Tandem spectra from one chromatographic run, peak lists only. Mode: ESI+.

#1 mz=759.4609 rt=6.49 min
81.0682:1; 87.0448:1; 89.0588:2; 133.0841:3; 177.1117:2; 307.2629:9; 308.2667:2; 693.4207:1; 693.9204:1; 734.4409:1; 756.4522:1; 756.9551:2; 757.4471:1; 759.4600:100

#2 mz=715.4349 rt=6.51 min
89.0581:2; 95.0837:1; 133.0846:4; 177.1107:2; 263.2355:1; 307.2616:14; 308.2653:3; 690.0732:2; 690.4107:2; 690.7383:1; 712.4236:2; 712.9276:2; 713.4232:1; 715.4336:100

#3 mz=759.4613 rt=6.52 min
89.0584:1; 95.0842:1; 101.0593:1; 133.0843:4; 177.1113:1; 307.2620:12; 308.2666:3; 693.4224:1; 693.9246:1; 734.4426:1; 756.4479:2; 756.9537:2; 757.4399:1; 759.4598:100

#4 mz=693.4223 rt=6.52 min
89.0582:2; 133.0850:3; 177.1101:2; 307.2624:14; 308.2660:4; 646.0532:2; 646.3810:2; 675.7341:2; 690.0742:9; 690.4104:16; 690.7429:9; 691.0770:5; 691.4070:2; 693.4208:100

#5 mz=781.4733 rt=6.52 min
89.0587:2; 95.0855:1; 133.0848:4; 177.1102:1; 307.2628:13; 308.2653:3; 715.4337:2; 715.9365:1; 778.1312:1; 778.4598:2; 778.8005:1; 778.9656:2; 779.4724:1; 781.4736:100

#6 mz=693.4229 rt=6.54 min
89.0588:4; 133.0846:6; 177.1109:3; 307.2628:17; 308.2652:4; 646.0484:3; 646.3818:3; 675.3959:3; 690.0761:21; 690.4094:39; 690.7438:21; 691.0798:12; 691.4077:4; 693.4199:100

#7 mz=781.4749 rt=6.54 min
89.0591:1; 95.0848:1; 133.0847:4; 177.1126:2; 307.2622:13; 308.2653:4; 715.4274:2; 715.9290:1; 716.4420:1; 778.1269:1; 778.4672:3; 778.7979:1; 778.9648:2; 781.4732:100

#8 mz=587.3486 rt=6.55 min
89.0597:5; 133.0842:4; 284.1947:3; 306.2141:4; 307.2635:16; 308.2661:3; 393.2130:3; 437.2344:4; 525.2868:4; 537.2894:2; 543.3174:3; 584.3546:4; 585.3491:4; 587.3467:100

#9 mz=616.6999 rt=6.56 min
89.0605:4; 133.0870:4; 262.1823:4; 307.2618:13; 308.2667:4; 331.9491:3; 393.9678:5; 455.9875:5; 475.9957:5; 477.9914:8; 540.0034:23; 558.0220:5; 615.0260:4; 616.6972:100

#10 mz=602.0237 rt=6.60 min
133.0857:14; 200.9566:11; 213.1849:88; 307.2631:18; 371.1589:18; 598.6693:11; 599.6923:15; 600.3616:24; 602.0234:100

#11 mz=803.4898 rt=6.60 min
133.0840:6; 213.1868:8; 307.2614:10; 737.4688:8; 799.9764:3; 801.4800:5; 803.4915:100

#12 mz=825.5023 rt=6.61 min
89.0592:6; 226.9480:10; 307.2606:7; 308.2675:7; 371.1600:11; 594.9636:8; 759.9568:5; 823.4770:22; 823.5503:7; 825.5032:100

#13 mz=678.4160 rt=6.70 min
89.0589:1; 133.0835:1; 144.0757:1; 200.9523:1; 307.2625:6; 308.2628:2; 343.2226:1; 612.3742:1; 612.8859:1; 621.3622:1; 621.8669:1; 675.4058:1; 675.9030:1; 678.4149:100

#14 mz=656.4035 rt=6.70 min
89.0601:1; 95.0843:1; 133.0853:1; 144.0772:1; 177.1122:1; 307.2626:6; 308.2661:2; 343.2190:1; 590.3668:1; 599.3502:1; 653.3926:1; 656.4023:100

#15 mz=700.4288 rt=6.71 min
89.0610:1; 133.0845:1; 177.1132:1; 226.9507:1; 307.2632:7; 308.2669:2; 343.2222:3; 634.3867:8; 634.8880:7; 635.3865:2; 643.3794:1; 643.8801:1; 697.4189:1; 700.4286:100

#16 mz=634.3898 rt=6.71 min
89.0588:1; 95.0842:1; 133.0841:1; 177.1091:1; 307.2635:6; 308.2631:1; 568.3531:1; 568.8503:1; 569.3564:1; 577.3383:1; 577.8398:1; 631.3836:1; 631.8769:1; 634.3890:100

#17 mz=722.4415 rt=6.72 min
200.9489:3; 307.2626:8; 343.2204:14; 344.2241:5; 546.3257:2; 546.8367:2; 590.3737:3; 634.3925:2; 656.4028:15; 656.9035:10; 657.4191:2; 657.7111:2; 720.4327:2; 722.4402:100

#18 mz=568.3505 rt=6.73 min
81.0695:1; 89.0589:1; 95.0846:1; 109.0995:1; 133.0844:1; 307.2632:6; 308.2664:2; 502.3101:1; 511.3006:1; 565.3433:1; 565.8459:1; 568.3503:100

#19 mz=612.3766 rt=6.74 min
89.0581:1; 109.0997:1; 133.0842:1; 177.1078:1; 245.2260:1; 307.2632:7; 308.2694:2; 546.3358:3; 546.8323:2; 609.3647:1; 609.8618:1; 610.3690:1; 610.8673:1; 612.3765:100

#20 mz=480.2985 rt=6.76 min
89.0580:13; 91.0559:9; 95.0844:10; 121.0977:7; 133.0824:10; 218.0942:5; 307.2613:21; 459.9380:6; 477.2859:5; 480.2970:100

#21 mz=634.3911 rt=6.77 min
89.0584:1; 133.0855:2; 307.2633:6; 308.2657:2; 568.3524:2; 568.8563:2; 630.4292:3; 631.4305:19; 632.4322:5; 634.3899:100

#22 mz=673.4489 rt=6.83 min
89.0576:1; 133.0844:1; 200.9539:1; 227.2013:5; 607.3660:3; 607.8697:1; 608.3645:1; 673.4485:100

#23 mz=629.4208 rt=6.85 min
89.0599:7; 177.1117:7; 227.1995:100; 228.2016:12; 287.1467:6; 563.3395:83; 563.8440:35; 564.3397:13; 626.3670:7; 627.3486:7

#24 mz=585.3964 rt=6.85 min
89.0594:8; 133.0851:6; 227.2007:100; 228.2033:15; 519.3184:11; 519.8137:7

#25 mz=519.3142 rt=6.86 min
89.0592:1; 133.0845:1; 227.2000:15; 228.2031:3; 519.3137:100

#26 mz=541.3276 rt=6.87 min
89.0580:1; 133.0862:1; 227.1995:12; 228.2028:2; 475.2868:1; 475.7886:1; 541.3268:100

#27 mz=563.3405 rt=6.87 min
133.0856:1; 227.2001:13; 228.2030:2; 453.2741:3; 453.7774:2; 454.2736:1; 475.2898:2; 475.7897:1; 497.3007:10; 497.8007:6; 498.3010:1; 505.2835:2; 561.3917:1; 563.3399:100

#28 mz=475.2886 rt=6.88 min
89.0592:1; 133.0849:1; 196.0856:1; 227.2000:29; 228.2027:4; 472.2778:1; 472.7813:1; 475.2872:100

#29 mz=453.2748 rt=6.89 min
89.0590:3; 95.0846:1; 133.0849:2; 174.0735:1; 196.0831:1; 227.1998:52; 228.2029:10; 450.2665:2; 450.7682:1; 453.2740:100

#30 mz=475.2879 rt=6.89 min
89.0591:1; 133.0849:1; 227.1996:31; 228.2034:6; 472.2795:1; 472.7828:1; 475.2874:100

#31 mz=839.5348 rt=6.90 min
227.1997:1; 839.5350:100

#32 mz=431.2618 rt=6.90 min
89.0586:4; 95.0849:2; 133.0852:4; 152.0581:2; 174.0706:3; 196.0830:4; 218.0977:3; 227.2000:100; 228.2032:17; 233.0676:3; 428.2545:4; 428.7526:4; 431.2612:46

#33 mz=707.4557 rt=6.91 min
707.4565:100; 707.8113:2; 707.9043:1

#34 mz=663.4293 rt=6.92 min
663.4304:100; 663.7737:2; 663.8641:1

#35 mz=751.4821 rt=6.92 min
751.4827:100

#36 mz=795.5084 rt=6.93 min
663.4280:2; 795.5085:100

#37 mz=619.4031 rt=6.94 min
419.2248:1; 619.4036:100

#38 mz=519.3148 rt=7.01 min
128.9517:7; 481.2670:6; 517.3280:6; 519.3137:100

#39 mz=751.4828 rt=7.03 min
90.9749:2; 129.0522:2; 216.9235:4; 751.4830:100

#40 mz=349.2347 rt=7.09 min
349.1857:16; 349.2348:100

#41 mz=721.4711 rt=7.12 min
226.9502:4; 307.2592:5; 685.8906:2; 719.4392:3; 721.4704:100

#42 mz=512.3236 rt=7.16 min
128.9556:7; 133.0866:5; 287.0652:4; 389.1964:3; 509.8158:5; 510.3255:3; 512.3255:100

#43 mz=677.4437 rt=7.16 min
128.9588:3; 200.9515:4; 216.9224:5; 226.9502:5; 307.2599:8; 675.4091:10; 675.4618:4; 677.4451:100

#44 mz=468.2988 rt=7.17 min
227.1983:5; 468.2966:100

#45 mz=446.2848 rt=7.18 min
443.2938:8; 444.2964:4; 446.2832:100

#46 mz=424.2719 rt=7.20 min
324.3248:20; 424.2716:100

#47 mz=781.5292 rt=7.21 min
133.0853:1; 158.9645:1; 226.9516:1; 303.2298:1; 307.2637:1; 738.4315:1; 781.5287:100

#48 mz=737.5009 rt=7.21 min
200.9519:1; 226.9516:1; 694.4111:1; 737.5022:100

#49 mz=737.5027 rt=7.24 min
89.0602:2; 226.9486:3; 303.2349:4; 307.2594:2; 533.1307:2; 694.0732:5; 694.4083:3; 694.7459:2; 734.4348:3; 737.5032:100

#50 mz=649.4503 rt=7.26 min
303.2278:2; 310.9298:2; 649.4527:100

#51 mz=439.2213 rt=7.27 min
171.0985:19; 196.9964:49; 198.0000:6; 327.0954:100; 328.1012:18; 437.1977:7; 437.2388:8; 439.2210:12

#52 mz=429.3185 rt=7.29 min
90.9751:1; 158.9640:1; 226.9532:1; 311.2946:11; 312.2972:2; 429.3184:100

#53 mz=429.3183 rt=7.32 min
128.9545:4; 311.2938:51; 312.2984:12; 429.3181:100

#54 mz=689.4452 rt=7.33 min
158.9621:11; 216.9199:6; 226.9493:14; 664.7244:9; 665.0625:10; 686.9165:5; 687.4297:28; 689.4454:100

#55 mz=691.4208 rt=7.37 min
89.0619:2; 158.9671:3; 216.9209:2; 226.9528:6; 669.3926:3; 669.7272:2; 670.0665:2; 688.4355:5; 688.9058:2; 689.3760:3; 689.4438:39; 691.4246:100

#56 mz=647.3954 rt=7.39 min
89.0600:2; 158.9628:1; 226.9514:2; 307.2576:1; 365.2042:1; 447.2196:2; 625.3681:6; 625.6998:6; 626.0419:3; 643.8890:1; 644.3858:3; 645.4210:14; 647.3982:100

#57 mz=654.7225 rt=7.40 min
89.0592:4; 128.9524:5; 200.9480:7; 307.2619:6; 610.6941:12; 611.0303:6; 611.3545:4; 651.9125:4; 652.4107:11; 652.7137:6; 654.7184:100

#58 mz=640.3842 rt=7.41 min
144.0766:4; 154.1577:4; 227.2007:8; 307.2639:6; 308.2638:4; 596.0193:6; 640.3806:100

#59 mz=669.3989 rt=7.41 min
128.9521:7; 158.9638:5; 177.1090:3; 200.9520:15; 216.9220:4; 226.9514:3; 289.2509:3; 307.2639:7; 625.3762:11; 625.7065:7; 626.0314:7; 626.3760:5; 669.3943:100

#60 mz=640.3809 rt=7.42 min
89.0593:2; 128.9529:2; 133.0841:2; 137.1309:2; 307.2664:3; 437.2472:2; 525.2781:2; 596.0152:3; 596.3560:5; 596.6872:3; 607.3782:2; 625.3588:5; 638.3712:3; 640.3798:100

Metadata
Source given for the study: Marine Sediment
MS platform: impact
Method: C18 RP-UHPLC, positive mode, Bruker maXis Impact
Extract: 50% methanol
Material: marine reef sediment
Project: SEED Sediment Samples Dec 2018
